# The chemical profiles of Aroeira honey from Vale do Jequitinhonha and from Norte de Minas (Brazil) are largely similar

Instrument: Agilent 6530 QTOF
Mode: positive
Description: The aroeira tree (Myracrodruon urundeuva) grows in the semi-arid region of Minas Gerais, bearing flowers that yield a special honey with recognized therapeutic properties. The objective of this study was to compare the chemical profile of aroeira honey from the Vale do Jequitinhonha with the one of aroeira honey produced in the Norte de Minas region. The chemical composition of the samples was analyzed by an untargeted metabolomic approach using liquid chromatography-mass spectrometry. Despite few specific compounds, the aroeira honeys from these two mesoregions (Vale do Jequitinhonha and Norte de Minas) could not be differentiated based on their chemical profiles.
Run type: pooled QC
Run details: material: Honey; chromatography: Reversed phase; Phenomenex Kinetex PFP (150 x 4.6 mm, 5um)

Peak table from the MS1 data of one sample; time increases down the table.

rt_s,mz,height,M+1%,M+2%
527,153.139,1.1e3,-,-
527,266.129,4.3e3,-,-
527,376.102,1.6e3,-,-
527,345.042,1.6e3,-,-
527,309.125,1.5e3,-,-
528,355.071,1.7e3,-,-
528,166.960,1.3e3,-,-
529,114.092,3.1e3,-,-
529,554.968,3.1e3,28,71
529,284.068,2.4e3,-,-
529,552.973,2.4e3,-,-
529,357.153,2.3e3,-,-
529,465.185,2.0e3,31,-
529,285.062,1.9e3,-,-
529,349.098,1.5e3,-,-
529,114.066,1.2e3,-,-
529,124.963,1.1e3,-,-
530,347.126,3.0e3,-,-
530,169.122,2.1e3,-,-
530,123.117,2.0e3,-,-
530,151.112,2.1e3,-,-
530,387.148,1.2e3,-,-
531,149.056,1.5e3,-,-
531,310.142,1.5e3,-,-
531,211.147,1.3e3,-,-
531,204.072,1.6e3,-,-
532,329.172,2.1e3,-,-
532,431.177,1.6e3,-,-
532,119.050,1.3e3,-,-
532,307.152,1.2e3,-,-
532,273.120,1.1e3,-,-
532,359.135,1.5e3,-,-
532,324.135,1.5e3,-,-
532,275.127,1.3e3,-,-
532,210.983,1.3e3,-,-
532,219.111,1.1e3,-,-
532,240.976,1.1e3,-,-
532,351.100,1.1e3,-,-
532,133.029,1.1e3,-,-
533,159.042,4.2e3,-,-
533,208.990,3.9e3,-,-
533,607.111,3.7e3,33,-
533,401.032,3.6e3,24,-
533,264.980,3.5e3,-,-
533,369.081,3.4e3,41,-
533,209.116,3.3e3,-,-
533,254.951,2.7e3,-,-
533,253.029,2.7e3,-,-
533,156.034,2.3e3,-,-
533,501.048,2.0e3,-,-
533,449.077,1.9e3,-,-
533,176.038,1.7e3,-,-
533,538.138,1.6e3,-,-
533,360.106,1.5e3,-,-
533,569.150,1.5e3,-,-
533,623.075,1.5e3,-,-
533,285.000,1.5e3,-,-
533,805.130,1.4e3,-,-
533,136.053,1.3e3,-,-
533,102.506,1.3e3,-,-
533,143.048,1.2e3,-,-
533,827.112,1.2e3,-,-
533,589.118,1.1e3,-,-
533,148.991,1.1e3,-,-
533,340.973,1.1e3,-,-
533,721.053,1.1e3,-,-
533,154.046,1.1e3,-,-
533,135.044,4.5e3,-,-
533,136.076,4.3e3,-,-
533,425.052,4.0e3,21,-
533,407.138,2.6e3,-,-
533,357.116,2.2e3,-,-
533,629.093,2.2e3,35,-
533,431.067,2.1e3,38,-
533,225.034,2.1e3,-,-
533,207.032,2.0e3,-,-
533,193.017,1.8e3,-,-
533,589.198,1.6e3,-,-
533,303.009,1.5e3,-,-
533,401.078,1.4e3,-,-
533,256.949,1.3e3,-,-
533,583.134,1.3e3,-,-
533,162.041,1.2e3,-,-
533,441.299,1.2e3,-,-
533,523.029,1.2e3,-,-
533,363.078,1.1e3,-,-
534,236.985,4.0e3,19,48
534,413.267,3.9e3,39,-
534,403.071,3.6e3,32,-
534,234.032,2.7e3,-,-
534,207.030,1.9e3,-,-
534,365.106,1.5e3,-,-
534,681.223,1.5e3,-,-
534,241.093,1.4e3,-,-
534,152.046,1.1e3,-,-
534,316.953,1.1e3,-,-
534,118.981,4.0e3,-,-
534,147.983,2.3e3,-,-
534,235.028,2.0e3,-,-
534,321.096,2.0e3,-,-
534,535.236,2.0e3,-,-
534,287.113,1.7e3,-,-
534,107.049,1.5e3,-,-
534,455.154,1.5e3,-,-
534,178.086,1.4e3,-,-
534,305.006,1.4e3,-,-
534,311.139,1.2e3,-,-
534,179.070,1.2e3,-,-
534,355.129,1.2e3,-,-
534,192.993,1.1e3,-,-
535,315.158,2.7e3,-,-
535,513.159,2.4e3,-,-
535,243.116,1.9e3,-,-
535,121.030,1.9e3,-,-
535,108.056,1.1e3,-,-
535,195.091,2.9e3,-,-
535,143.073,2.1e3,-,-
535,429.168,2.0e3,-,-
535,149.058,1.8e3,-,-
535,170.072,1.6e3,-,-
535,117.064,1.5e3,-,-
535,201.122,1.2e3,-,-
535,943.995,1.1e3,-,-
536,347.121,1.8e3,-,-
536,115.054,1.2e3,-,-
536,267.120,2.7e3,-,-
536,108.080,2.1e3,-,-
536,347.083,1.4e3,-,-
537,130.065,3.6e3,-,-
537,116.071,1.3e3,-,-
537,399.126,1.1e3,-,-
537,121.052,4.2e3,-,-
537,299.104,2.2e3,-,-
537,136.113,1.3e3,-,-
538,327.203,2.6e3,-,-
538,116.931,1.8e3,-,-
538,355.070,1.2e3,-,-
539,104.050,2.5e3,-,-
539,261.128,2.4e3,-,-
539,133.064,1.8e3,-,-
539,450.245,1.1e3,-,-
539,117.058,4.1e3,-,-
540,128.050,2.4e3,-,-
540,287.112,2.1e3,-,-
541,121.064,4.1e3,-,-
541,451.214,3.1e3,-,-
541,351.134,2.8e3,-,-
541,461.243,1.8e3,30,-
541,263.074,1.7e3,-,-
541,453.211,1.3e3,-,-
541,259.120,1.3e3,-,-
541,409.157,1.2e3,-,-
541,143.002,1.2e3,-,-
541,243.093,1.2e3,-,-
541,243.939,1.1e3,-,-
541,153.129,4.7e3,-,-
541,218.118,2.5e3,-,-
541,255.091,2.2e3,-,-
541,209.085,1.8e3,-,-
541,247.095,1.3e3,-,-
541,127.008,1.1e3,-,-
541,264.126,1.1e3,-,-
541,437.232,1.1e3,-,-
541,480.255,1.1e3,-,-
541,387.166,1.0e3,-,-
542,325.073,2.6e3,-,-
542,195.157,2.5e3,-,-
542,257.127,2.3e3,-,-
542,289.095,1.7e3,-,-
542,435.236,1.5e3,-,-
542,161.096,1.1e3,-,-
542,140.957,1.1e3,-,-
542,216.980,1.1e3,-,-
543,209.115,4.8e3,-,-
543,239.125,2.6e3,-,-
543,221.117,1.8e3,-,-
543,133.101,1.4e3,-,-
543,281.137,1.4e3,-,-
543,349.094,1.1e3,-,-
543,315.157,1.4e3,-,-
543,317.117,1.3e3,-,-
543,399.131,1.0e3,-,-
544,363.162,3.1e3,-,-
544,245.136,2.4e3,-,-
544,261.130,2.3e3,-,-
544,217.107,1.2e3,-,-
544,299.104,4.1e3,-,-
545,299.102,4.3e3,-,-
545,285.160,1.6e3,-,-
545,122.054,1.1e3,-,-
545,329.113,1.2e3,-,-
546,161.060,1.5e3,-,-
546,449.193,1.4e3,-,-
546,261.047,1.1e3,-,-
546,195.093,2.7e3,-,-
546,275.148,2.3e3,-,-
546,129.101,1.6e3,-,-
546,186.149,1.3e3,-,-
546,217.104,1.2e3,-,-
546,111.091,1.1e3,-,-
546,279.162,1.1e3,-,-
547,305.148,2.5e3,-,-
547,149.097,2.0e3,-,-
547,284.107,1.6e3,-,-
547,349.101,1.3e3,-,-
547,134.893,1.2e3,-,-
547,359.131,2.8e3,-,-
547,267.119,2.5e3,-,-
547,167.107,1.4e3,-,-
548,118.086,3.5e3,-,-
548,488.155,2.3e3,-,-
548,215.129,1.4e3,-,-
548,371.169,1.3e3,-,-
548,366.118,2.7e3,-,-
548,372.158,1.6e3,-,-
548,351.094,1.5e3,-,-
548,122.969,1.2e3,-,-
549,344.133,2.1e3,-,-
549,357.116,1.8e3,-,-
549,347.086,1.5e3,-,-
549,349.097,1.5e3,-,-
549,207.033,1.3e3,-,-
549,135.043,1.2e3,-,-
549,310.127,1.1e3,-,-
549,455.153,3.5e3,-,-
549,223.096,1.7e3,-,-
549,345.145,1.5e3,-,-
549,126.968,1.2e3,-,-
550,309.124,2.9e3,-,-
550,463.174,1.6e3,-,-
550,329.175,1.5e3,-,-
550,275.142,1.1e3,-,-
550,379.149,3.2e3,-,-
550,176.986,1.8e3,-,-
550,377.143,1.6e3,-,-
550,107.049,1.3e3,-,-
551,105.034,1.3e3,-,-
551,256.099,1.3e3,-,-
551,121.030,3.2e3,-,-
551,289.093,2.6e3,-,-
551,108.996,1.4e3,-,-
551,465.189,1.3e3,-,-
551,331.062,1.2e3,-,-
552,143.002,3.8e3,-,-
552,105.070,2.8e3,-,-
552,497.236,2.8e3,49,38
552,225.058,2.4e3,-,-
552,249.093,2.3e3,-,-
552,111.082,2.1e3,-,-
552,597.293,1.9e3,37,-
552,365.121,1.7e3,-,-
552,449.196,1.6e3,-,-
552,361.138,1.5e3,-,-
552,365.225,1.4e3,-,-
552,553.266,1.4e3,-,-
552,151.042,1.4e3,-,-
552,124.991,1.2e3,-,-
552,479.231,1.2e3,-,-
552,192.107,1.2e3,-,-
552,105.044,1.1e3,-,-
552,601.068,1.1e3,-,-
552,455.210,4.7e3,-,-
552,208.122,4.7e3,29,-
552,247.095,4.5e3,-,-
552,243.024,4.2e3,-,-
552,271.064,4.0e3,-,-
552,509.174,4.0e3,-,-
552,191.074,4.0e3,15,-
552,561.114,3.9e3,25,102
552,258.126,3.9e3,-,-
552,227.096,3.8e3,-,-
552,431.207,3.7e3,-,-
552,261.037,3.6e3,-,-
552,387.170,3.6e3,-,-
552,253.053,3.4e3,-,-
552,527.229,3.4e3,33,-
552,511.169,3.3e3,-,-
552,309.095,2.5e3,-,-
552,290.092,2.4e3,-,-
552,223.064,2.4e3,-,-
552,221.102,2.3e3,-,-
552,281.045,2.2e3,-,-
552,541.108,2.2e3,28,66
552,193.109,2.2e3,-,-
552,111.011,2.0e3,-,-
552,237.080,1.9e3,-,-
552,393.126,1.9e3,-,-
552,383.032,1.8e3,-,-
552,267.066,1.8e3,-,-
552,581.265,1.8e3,-,-
552,623.115,1.7e3,-,-
552,339.089,1.6e3,-,-
552,291.081,1.5e3,-,-
552,457.205,1.5e3,-,-
552,323.111,1.5e3,-,-
552,565.108,1.5e3,-,-
552,217.108,1.4e3,-,-
552,245.021,1.3e3,-,-
552,212.172,1.3e3,-,-
552,287.118,1.3e3,-,-
552,125.028,1.3e3,-,-
552,314.130,1.2e3,-,-
552,302.195,1.1e3,-,-
552,138.068,1.1e3,-,-
552,141.959,1.0e3,-,-
553,199.118,4.3e3,-,-
553,109.101,4.1e3,-,-
553,415.236,3.5e3,32,-
553,111.080,3.1e3,-,-
553,259.121,2.6e3,-,-
553,541.226,2.5e3,-,-
553,308.132,2.4e3,-,-
553,119.086,1.8e3,-,-
553,321.094,1.8e3,-,-
553,277.097,1.7e3,-,-
553,571.148,1.5e3,-,-
553,421.255,1.5e3,-,-
553,399.261,1.5e3,-,-
553,240.117,1.4e3,-,-
553,266.066,1.3e3,-,-
553,533.262,1.3e3,-,-
553,215.103,1.3e3,-,-
553,409.154,1.2e3,-,-
553,577.088,1.1e3,-,-
553,239.114,4.2e3,-,-
553,383.299,1.9e3,-,-
553,142.948,1.5e3,-,-
553,543.226,1.4e3,-,-
553,376.126,1.3e3,-,-
554,371.176,2.2e3,-,-
554,289.125,1.7e3,-,-
554,305.158,1.6e3,-,-
554,141.005,1.3e3,-,-
554,231.080,1.2e3,-,-
554,318.108,1.6e3,-,-
554,156.080,1.1e3,-,-
554,165.054,1.1e3,-,-
555,211.087,1.5e3,-,-
555,411.198,1.3e3,-,-
555,362.195,2.0e3,-,-
555,345.150,1.7e3,-,-
556,147.055,4.0e3,-,-
556,336.110,1.6e3,-,-
556,359.161,1.6e3,-,-
556,228.104,1.5e3,-,-
556,160.114,1.2e3,-,-
556,134.893,1.2e3,-,-
557,285.124,4.5e3,28,-
557,287.140,1.1e3,-,-
557,145.067,1.1e3,-,-
557,144.066,4.1e3,-,-
557,287.104,4.1e3,-,-
557,319.174,2.7e3,-,-
557,140.955,1.2e3,-,-
558,215.082,3.4e3,-,-
558,411.164,3.2e3,-,-
558,271.088,2.9e3,-,-
558,289.163,1.9e3,-,-
558,128.951,1.5e3,-,-
558,267.116,1.1e3,-,-
558,271.085,3.0e3,-,-
558,289.160,2.4e3,-,-
558,303.137,2.3e3,-,-
558,347.084,1.9e3,-,-
558,297.241,1.8e3,-,-
558,169.076,1.5e3,-,-
558,317.117,1.1e3,-,-
558,265.024,1.1e3,-,-
558,194.118,1.1e3,-,-
558,138.965,1.1e3,-,-
559,337.090,1.8e3,-,-
559,141.002,1.5e3,-,-
559,441.802,1.2e3,-,-
559,124.963,1.1e3,-,-
559,244.943,2.0e3,-,-
559,264.123,1.1e3,-,-
560,139.076,1.5e3,-,-
560,275.142,1.2e3,-,-
560,349.099,2.3e3,-,-
560,186.148,1.7e3,-,-
560,359.157,1.5e3,-,-
561,109.067,1.6e3,-,-
561,289.121,1.4e3,-,-
561,307.177,3.1e3,-,-
561,188.070,2.3e3,-,-
561,217.102,2.0e3,-,-
561,141.038,1.4e3,-,-
562,130.065,2.0e3,-,-
562,149.058,1.4e3,-,-
562,245.079,1.3e3,-,-
562,215.126,3.7e3,-,-
562,286.203,3.1e3,-,-
562,171.095,1.2e3,-,-
563,347.122,3.0e3,-,-
563,172.060,1.6e3,-,-
563,311.138,1.4e3,-,-
563,151.076,1.4e3,-,-
563,191.002,4.4e3,-,-
563,379.100,2.5e3,-,-
563,421.021,1.9e3,-,-
